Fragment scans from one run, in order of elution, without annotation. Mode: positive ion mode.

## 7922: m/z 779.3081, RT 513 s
strong (>30%): 767.345 726.774 726.547 726.422 718.425 682.663 678.743 678.407 635.390 603.031 602.696 602.379 243.083 229.132 201.131 129.100 104.059 102.057 101.075 86.096 72.081
medium (5-30%): 619.357 607.723 600.018 596.378 593.375 584.800 583.866 581.525 579.294 577.405 560.011 546.334 261.116 260.125 251.302

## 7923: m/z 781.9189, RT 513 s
strong (>30%): 779.547 769.223 768.455 760.478 737.898 729.315 725.956 718.501 700.105 693.327 685.744 683.152 593.694 572.041 520.268 373.205 309.983 267.707 260.122 187.148 149.080 129.106 97.136 86.096 84.086 72.083 70.067
medium (5-30%): 446.368 444.286 375.383 369.757 267.330 263.032 261.107 240.158 239.094

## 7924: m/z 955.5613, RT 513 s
strong (>30%): 842.067 817.856 815.876 787.379 782.010 781.845 781.723 781.550 687.305 682.916 579.565 491.350 373.207 260.120 84.047 72.081 70.068
medium (5-30%): 826.912 823.456 822.578 820.588 820.237 794.521 790.466 369.427 368.339 361.122 359.356 341.965 325.357 324.296 314.829 313.173 301.142 224.918 223.164

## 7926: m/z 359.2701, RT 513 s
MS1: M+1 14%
strong (>30%): 338.708 328.763 323.122 317.922 308.767 301.315 287.883 282.106 273.226 272.251 254.906 244.162 231.185 230.158 229.170 227.149 226.151 222.038 221.098 214.262 185.087 184.083 172.087 145.930 143.091 142.086 135.113 134.091 132.994 130.075 128.084 84.084 72.084 71.071 70.064 63.928

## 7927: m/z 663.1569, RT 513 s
strong (>30%): 561.096 560.340 557.825 485.322 463.420 427.219 419.982 418.201 404.690 386.267 368.229 359.266 342.160 325.205 318.393 313.265 293.786 286.145 277.105 246.045 242.049 225.030 215.150 214.983 186.119 181.179 179.931 140.021 136.075 95.115 95.004 86.097 84.080 72.083 70.071 68.080

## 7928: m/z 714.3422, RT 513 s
strong (>30%): 260.109 104.053 102.057 72.082 70.065
medium (5-30%): 710.248 682.663 657.065 656.420 654.391 654.182 645.741 635.405 619.385 602.361 546.521 546.337 521.272 520.274 516.352 501.319 373.202 364.372 310.152 300.126 298.186 229.132 201.127 187.148 185.095 149.086 129.103 101.079 86.101 84.047 56.049

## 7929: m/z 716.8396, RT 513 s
strong (>30%): 713.255 661.442 603.048 602.713 510.839 260.113 244.087 240.140 197.131 186.135 149.077 139.052 129.104 104.056 101.073 86.100 84.047 72.082 70.065
medium (5-30%): 546.734 512.275 470.362 470.249 462.038 457.924 455.803 446.870 445.517 441.202 440.187 439.238 437.793 437.208 429.750 428.309 425.243

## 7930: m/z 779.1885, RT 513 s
strong (>30%): 773.446 761.625 736.944 726.763 726.649 726.539 726.418 716.769 716.667 714.517 713.991 682.659 682.399 678.743 669.581 635.734 603.048 602.379 564.113 358.172 287.690 260.118 256.734 229.123 212.108 201.127 149.080 129.106 126.094 104.055 102.057 86.099 84.046 72.082 70.067
medium (5-30%): 549.034

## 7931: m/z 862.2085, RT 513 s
strong (>30%): 831.104 822.428 817.599 817.358 817.233 817.105 801.242 782.458 780.474 779.575 779.473 772.586 738.868 726.645 714.697 602.365 462.836 358.866 56.057
medium (5-30%): 746.782 745.342 741.526 741.078 722.001 718.463 717.258 717.130 572.018 387.691 341.996 341.336 338.915 335.898 334.845 333.686 328.994

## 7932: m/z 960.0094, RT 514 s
strong (>30%): 957.199 953.450 862.227 862.099 764.040 655.765 614.665 580.069 472.366 200.765 154.826
medium (5-30%): 859.320 795.912 794.284 717.585 716.216 658.485 655.434 654.391 652.429 652.110 532.345 515.308 514.900 451.263 448.399 358.872 350.692 317.163 256.252 255.090 254.982 244.157 242.008 236.817 233.295

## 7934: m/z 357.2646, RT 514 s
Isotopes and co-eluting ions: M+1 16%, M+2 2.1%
strong (>30%): 357.263
medium (5-30%): 242.157 229.164 142.090 124.076 84.083 72.083 70.068
weak (<5%): 298.189 280.176 270.194 258.188 226.157 225.133 224.147 207.117 179.121 173.134 170.084 169.103 168.097 152.074 130.090 129.106 128.070 101.110 97.080 60.082 58.066

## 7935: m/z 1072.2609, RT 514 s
strong (>30%): 1072.264 357.263
medium (5-30%): 778.096 763.663 748.269 699.707 599.853 540.336 534.218 513.415 481.192 467.343 462.740 459.137 381.446 303.172 298.189 271.209 263.134 260.116 242.161 229.162 179.127 175.122 170.086 168.094 152.074 142.088 141.068 135.916 129.104 128.075 124.076 84.082 72.081 70.070

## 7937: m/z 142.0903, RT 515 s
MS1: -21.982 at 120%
strong (>30%): 142.090 69.048 44.050
medium (5-30%): 129.120 124.834 124.087 122.068 120.917 120.132 119.027 117.948 116.026 114.890 113.846 112.930 112.059 111.002 110.897 109.939 108.860 108.108 107.026 105.973 105.012 103.922 102.878 102.089 98.987 97.057 96.051 83.001 82.072 71.050 70.043 44.908 40.990

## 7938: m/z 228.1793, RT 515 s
strong (>30%): 186.968 184.081 182.100 174.968 166.108 160.902 157.098 152.810 149.065 146.015 145.852 145.014 143.145 139.054 135.012 132.905 126.894 125.008 124.079 120.060 112.050 111.036 109.062 98.973 96.100 95.068 94.046 87.980 86.103 84.086 72.081 70.068 60.045 56.061 52.029 45.035

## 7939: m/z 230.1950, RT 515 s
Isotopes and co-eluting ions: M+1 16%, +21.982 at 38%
strong (>30%): 142.093 84.083
medium (5-30%): 156.109 144.109 125.071 124.079 112.116 100.078 98.097 86.094 82.064 81.074 73.030 72.082 70.067 55.056 44.050
weak (<5%): 143.149 140.071 138.885 133.014 128.959 123.122 119.966 118.081 110.045 105.061 101.010 98.948 96.984 95.051 87.086 58.063 52.931 51.961 41.038

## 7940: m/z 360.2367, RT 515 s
strong (>30%): 349.714 343.213 300.009 280.129 231.202 186.087 185.084 184.075 175.128 142.086 88.042 72.083
medium (5-30%): 201.893 200.908 199.060 195.991 195.092 194.079 185.849 180.069 176.123 172.111 171.820 167.117 164.075 163.090 161.958 161.079 156.920 154.940 153.960 152.038 151.005 149.091 145.052 143.070

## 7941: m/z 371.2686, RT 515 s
strong (>30%): 371.263 129.055 111.047 71.087 57.072
medium (5-30%): 311.172 309.239 289.313 275.937 267.006 251.153 242.172 215.144 199.762 193.066 191.814 191.089 189.142 185.001 183.220 177.096 174.788 148.854 147.998 147.061 140.030 139.045 136.046 135.061 108.054 101.066 85.089 84.082 83.051 70.067 58.064

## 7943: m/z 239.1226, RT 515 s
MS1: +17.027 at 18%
strong (>30%): 98.976
medium (5-30%): 231.889 221.168 205.764 204.205 195.122 193.121 180.983 178.107 165.094 148.044 138.966 136.941 136.085 135.823 134.008 133.076 132.024 128.991 128.148 127.078 126.058 125.076 124.059 123.064 122.897 122.087 121.084 119.090 118.923 97.001 96.081 95.086 84.086 72.084 45.035

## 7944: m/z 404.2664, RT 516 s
strong (>30%): 387.241 333.142 316.163 259.192 258.193 223.071 206.064 187.114 112.052 102.055 95.025
medium (5-30%): 350.195 281.057 263.148 253.121 251.217 248.129 247.091 245.145 244.070 243.238 240.267 236.253 207.036 202.989 184.079 180.983 174.957 173.009 172.885 169.097 156.155 136.064 129.140 97.034 72.086

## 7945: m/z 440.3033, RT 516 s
strong (>30%): 440.303
medium (5-30%): 412.168 342.867 324.653 297.939 232.103 231.174 230.112 229.747 228.254 227.175 226.087 222.878 222.078 220.952 219.041 213.100 211.104 210.229 210.031 204.138 201.124 179.134 178.053 177.811 172.178 171.960 171.037 167.100 156.989 156.072 150.095 124.065 89.967 84.083 45.936

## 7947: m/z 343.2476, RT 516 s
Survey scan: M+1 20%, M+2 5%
strong (>30%): 343.247 128.073 100.080 58.066
medium (5-30%): 266.164 240.245 215.144 156.072 129.106 84.083 70.067
weak (<5%): 242.157 213.985 201.161 200.914 198.167 185.030 183.122 181.143 179.121 174.129 169.143 165.853 160.803 155.124 154.076 148.037 123.045 111.081 109.017 101.110 98.982 97.033 86.100 85.099 60.083

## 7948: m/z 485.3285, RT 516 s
strong (>30%): 485.329
weak (<5%): 483.826 468.298 426.262 357.260 339.255 280.185 256.140 224.147 152.076 142.095 122.073 72.081 70.063

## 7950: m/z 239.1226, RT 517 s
strong (>30%): 194.101 193.115 178.109 126.058 121.077 98.979 84.082 82.041 72.082
medium (5-30%): 160.974 148.048 139.952 138.963 137.067 136.932 133.108 127.064 122.079 120.959 120.023 119.094 118.894 110.049 108.010 105.071 103.044 101.917 100.025 97.102 92.110 90.936 84.950 69.915 67.934 57.072 48.060

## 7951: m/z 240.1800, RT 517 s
strong (>30%): 178.135 138.966 99.983 98.978 89.063 84.083 73.031 45.034
medium (5-30%): 166.088 163.088 155.171 151.828 151.098 148.959 138.059 136.939 129.891 127.049 126.902 125.046 121.044 115.986 115.015 112.087 111.087 103.018 99.095 97.087 95.031 92.902 88.073 82.076 72.082 67.903 67.016 44.063

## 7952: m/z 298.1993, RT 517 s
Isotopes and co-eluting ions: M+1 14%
strong (>30%): 239.120 193.115
medium (5-30%): 195.128 194.095 178.100 166.101 165.095 136.067
weak (<5%): 262.929 222.103 176.091 148.092 136.931 133.084 122.087 121.080

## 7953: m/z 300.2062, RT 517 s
strong (>30%): 241.134 239.126 214.960 195.118 193.113 180.114 166.105 149.142 136.067 133.090 99.981 89.063
medium (5-30%): 198.143 197.141 170.906 170.157 168.108 167.084 165.106 154.046 129.103 125.069 123.993 117.120 109.040 106.060 101.109 99.045 97.064 95.088 65.940 62.063 60.008 58.056 57.069 55.018

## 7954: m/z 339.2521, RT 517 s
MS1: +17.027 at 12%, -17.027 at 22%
strong (>30%): 339.252 256.975 184.077 181.066 84.047
medium (5-30%): 321.236 271.079 262.957 212.059 196.093 192.822 191.951 183.040 182.094 177.073 176.001 173.819 173.218 167.071 164.073 156.083 155.084 144.024 142.086 138.979 135.831 135.121 129.101 128.072 124.056 117.991 115.086 110.077 109.027 102.050 86.100

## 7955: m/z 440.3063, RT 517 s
strong (>30%): 385.277 344.657 333.160 319.108 314.197 310.171 302.908 299.223 297.279 285.199 271.294 263.860 260.122 256.912 255.876 252.759 236.173 204.966 203.051 199.135 192.998 188.067 185.122 183.995 175.126 166.139 155.171 155.050 150.029 147.115 143.856 142.088 141.180 138.837 101.065 70.065

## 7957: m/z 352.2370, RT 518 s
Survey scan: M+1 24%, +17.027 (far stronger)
strong (>30%): 352.241 46.063
medium (5-30%): 334.092 316.915 306.672 298.910 243.052 241.158 214.024 206.064 200.100 188.987 187.025 186.027 185.219 184.820 184.089 179.061 178.043 177.041 169.220 162.955 156.076 154.939 154.060 150.907 150.022 146.967 146.831 145.055 128.108 120.009 116.076 98.992 96.991 69.070

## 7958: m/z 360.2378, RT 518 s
strong (>30%): 343.219 289.150 272.131 246.943 234.750 234.102 232.977 230.890 229.040 228.036 227.098 226.967 221.870 221.109 220.272 219.089 218.060 217.164 216.821 215.144 205.095 202.201 186.085 184.074 177.079 173.982 173.105 149.144 129.144 123.069 119.038 105.036 84.952 72.084 71.074 57.034

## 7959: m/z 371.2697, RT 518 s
strong (>30%): 371.272 129.061 111.047
medium (5-30%): 243.170 101.065 85.086 84.080 72.081 71.087 70.064 58.065 57.072
weak (<5%): 342.376 329.895 326.202 299.926 296.175 262.720 251.998 242.176 241.161 236.906 215.144 209.102 208.819 202.891 191.097 181.104 180.118 145.106 139.045 83.062 79.021 59.072 55.052 41.039

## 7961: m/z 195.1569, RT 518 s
strong (>30%): 163.052 147.132 138.134 136.932 136.095 134.172 134.061 133.032 129.976 124.928 124.009 121.078 120.086 116.067 114.036 112.983 112.015 111.057 109.082 107.915 107.090 106.064 105.069 103.072 101.882 101.080 98.067 97.059 96.081 91.057 89.062 84.049 73.028 65.957 53.986 45.033

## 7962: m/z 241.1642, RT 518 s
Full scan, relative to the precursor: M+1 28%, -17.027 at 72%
strong (>30%): 98.978
weak (<5%): 241.161 223.983 54.987

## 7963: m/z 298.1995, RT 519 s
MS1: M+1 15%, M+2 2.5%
strong (>30%): 239.124 193.115
medium (5-30%): 195.134 194.099 178.101 166.105 165.095 136.064
weak (<5%): 222.096 176.085 148.090 136.936 133.079

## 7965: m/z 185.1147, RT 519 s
strong (>30%): 126.008 125.003 98.986 87.102 84.083 70.067 58.066
medium (5-30%): 128.107 105.113 102.971 98.081 72.078 71.075 67.054 61.087 56.051 46.040 45.035 41.040
weak (<5%): 167.073 150.095 125.110 95.052 86.098 85.069 80.974 69.035 65.039 60.082 57.035 42.035

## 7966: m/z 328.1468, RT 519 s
strong (>30%): 254.151 198.084 184.140 98.989 57.071 46.066
medium (5-30%): 265.197 264.127 257.078 249.952 240.184 237.120 236.145 209.128 208.148 196.154 195.126 194.122 180.078 167.066 162.135 160.099 156.069 152.078 148.068 140.111 138.063 107.093 98.081 97.031 89.970 86.098 84.087 80.974 72.080 70.033

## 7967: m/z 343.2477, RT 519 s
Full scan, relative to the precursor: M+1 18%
strong (>30%): 215.144 156.069 128.075 100.078 84.082 70.068 58.067
medium (5-30%): 283.013 267.146 266.159 265.948 242.161 242.036 240.243 226.747 226.165 224.137 214.960 208.267 207.119 206.143 201.125 189.010 179.123 172.951 163.128 162.952 155.124 138.058 129.106 123.062 109.108 101.024 72.083 60.083 44.050

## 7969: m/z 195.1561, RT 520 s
strong (>30%): 166.050 163.054 162.097 159.954 147.134 143.844 143.058 139.132 135.131 126.072 121.032 119.078 118.923 117.982 115.982 110.983 110.095 108.908 108.056 107.089 105.888 103.952 101.103 96.070 95.052 89.062 88.045 84.084 83.063 82.928 81.067 70.911 68.966 57.069 53.047 45.035

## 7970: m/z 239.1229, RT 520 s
strong (>30%): 148.089 138.966 127.061 98.978
medium (5-30%): 193.123 166.103 165.094 163.214 162.099 156.041 151.098 149.027 138.091 137.085 136.941 126.080 125.071 123.058 122.067 121.081 120.066 115.027 110.049 109.076 104.848 102.991 96.099 92.025 84.087 72.082 70.969 70.069 63.941 49.971 44.050 43.018

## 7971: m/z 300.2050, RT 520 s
strong (>30%): 241.137 240.123 219.111 195.132 179.104 178.101 177.118 168.117 167.091 166.114 164.937 163.814 162.954 161.104 160.044 158.015 155.012 148.118 147.034 136.934 136.062 130.106 127.034 113.084 108.930 97.105 91.042 89.062 87.085 81.077 73.046 72.082 71.074 70.067 46.065 45.037

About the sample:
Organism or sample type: Homo sapiens
Acquired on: ABI Sciex 6600 TripleTOF
Preparation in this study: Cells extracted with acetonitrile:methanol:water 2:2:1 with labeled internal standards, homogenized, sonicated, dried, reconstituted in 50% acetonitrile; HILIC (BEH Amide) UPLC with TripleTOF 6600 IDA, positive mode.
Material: breast cancer cells
Strain: MCF-7
Genotype: wild type
Sample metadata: chromatography: Reversed phase; ACQUITY UPLC BEH Amide (100 x 2.1mm,1.7um)
Data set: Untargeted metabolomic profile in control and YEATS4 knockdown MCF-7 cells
